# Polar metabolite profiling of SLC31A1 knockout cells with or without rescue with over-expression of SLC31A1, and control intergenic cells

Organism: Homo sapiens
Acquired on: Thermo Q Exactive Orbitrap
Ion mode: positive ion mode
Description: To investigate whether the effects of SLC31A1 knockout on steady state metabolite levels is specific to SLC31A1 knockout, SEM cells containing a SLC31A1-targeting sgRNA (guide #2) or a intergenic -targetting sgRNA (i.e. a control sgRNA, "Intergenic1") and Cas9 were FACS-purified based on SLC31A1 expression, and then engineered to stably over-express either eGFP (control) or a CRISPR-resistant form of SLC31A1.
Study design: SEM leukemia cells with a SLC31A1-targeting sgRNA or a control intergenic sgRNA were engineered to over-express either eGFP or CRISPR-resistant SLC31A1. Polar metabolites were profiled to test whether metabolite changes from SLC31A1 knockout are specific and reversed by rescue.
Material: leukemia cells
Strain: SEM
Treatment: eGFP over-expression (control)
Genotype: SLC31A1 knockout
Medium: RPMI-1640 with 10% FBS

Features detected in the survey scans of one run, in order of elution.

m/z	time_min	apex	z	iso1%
229.154	2.99	6.9e5	-	-
284.110	2.99	4.4e5	-	-
543.236	2.99	3.1e5	-	-
422.247	2.99	3.1e5	-	-
314.180	2.99	2.6e5	-	-
139.050	2.99	2.5e5	-	-
244.263	2.99	2.4e5	-	-
336.199	2.99	2.4e5	-	-
84.057	2.99	2.2e5	-	-
89.107	2.99	2.2e5	-	-
124.112	2.99	2.0e5	-	-
448.993	2.99	1.9e5	-	-
170.081	2.99	1.7e5	-	-
307.038	3.01	6.7e5	-	-
284.934	3.01	4.1e5	-	-
365.189	3.01	3.0e5	-	-
243.119	3.01	2.9e5	-	-
187.144	3.01	2.9e5	-	-
429.182	3.01	2.2e5	-	-
329.097	3.01	1.8e5	-	-
469.187	3.04	4.4e5	-	-
243.983	3.04	3.6e5	-	-
84.044	3.04	2.4e5	-	-
290.269	3.04	2.3e5	-	-
101.017	3.04	2.1e5	-	-
304.212	3.04	2.0e5	-	-
242.222	3.07	7.0e5	-	-
310.049	3.07	6.7e5	-	-
248.078	3.07	3.7e5	-	-
324.065	3.07	3.5e5	-	-
123.050	3.07	3.1e5	-	-
124.051	3.07	2.7e5	-	-
123.060	3.07	2.4e5	-	-
623.248	3.07	2.3e5	-	-
192.069	3.07	2.1e5	-	-
284.197	3.09	4.4e5	-	-
212.055	3.09	2.8e5	-	-
761.994	3.09	2.7e5	-	-
310.068	3.09	2.6e5	-	-
513.228	3.09	2.5e5	-	-
119.060	3.09	1.8e5	-	-
167.093	3.12	1.7e6	-	-
349.110	3.12	8.7e5	-	-
233.915	3.12	5.6e5	-	-
235.913	3.12	5.5e5	-	-
90.055	3.12	3.9e5	-	-
72.081	3.12	3.6e5	-	-
109.101	3.12	3.0e5	-	-
231.119	3.12	2.5e5	-	-
601.266	3.12	2.5e5	-	-
154.044	3.12	2.4e5	-	-
215.114	3.12	1.7e5	-	-
269.099	3.15	4.1e5	-	-
245.099	3.15	3.6e5	-	-
263.096	3.15	3.3e5	-	-
144.065	3.15	3.2e5	-	-
103.955	3.15	2.8e5	-	-
141.066	3.17	2.3e6	-	-
355.063	3.17	1.3e6	1	25
551.216	3.17	3.0e5	-	-
595.242	3.17	2.4e5	-	-
147.984	3.17	2.3e5	-	-
190.050	3.17	2.0e5	-	-
372.032	3.17	2.0e5	-	-
211.169	3.17	1.9e5	-	-
239.175	3.20	2.1e6	1	17
170.092	3.20	1.5e6	-	-
120.065	3.20	1.2e6	-	-
529.234	3.20	6.0e5	-	-
385.155	3.20	5.1e5	-	-
247.094	3.20	3.5e5	-	-
204.087	3.20	2.7e5	-	-
218.081	3.20	2.6e5	-	-
102.055	3.20	2.0e5	-	-
238.107	3.23	9.2e5	-	-
179.103	3.23	7.8e5	-	-
250.093	3.23	7.0e5	-	-
192.087	3.23	4.7e5	-	-
311.107	3.23	4.5e5	-	-
142.620	3.23	3.4e5	-	-
431.384	3.23	3.3e5	-	-
680.480	3.23	1.8e5	-	-
171.149	3.25	6.8e5	-	-
417.195	3.25	6.5e5	-	-
156.065	3.25	5.2e5	-	-
479.184	3.25	2.9e5	-	-
336.326	3.25	2.7e5	-	-
307.100	3.25	2.2e5	-	-
138.055	3.25	2.2e5	-	-
451.177	3.25	2.0e5	-	-
399.065	3.25	2.0e5	-	-
439.177	3.28	8.6e5	-	-
164.067	3.28	4.5e5	-	-
504.888	3.28	2.3e5	-	-
245.150	3.28	1.7e5	-	-
248.134	3.31	7.2e5	-	-
511.210	3.31	4.6e5	-	-
188.128	3.31	3.3e5	-	-
240.106	3.31	2.0e5	-	-
273.253	3.31	1.9e5	-	-
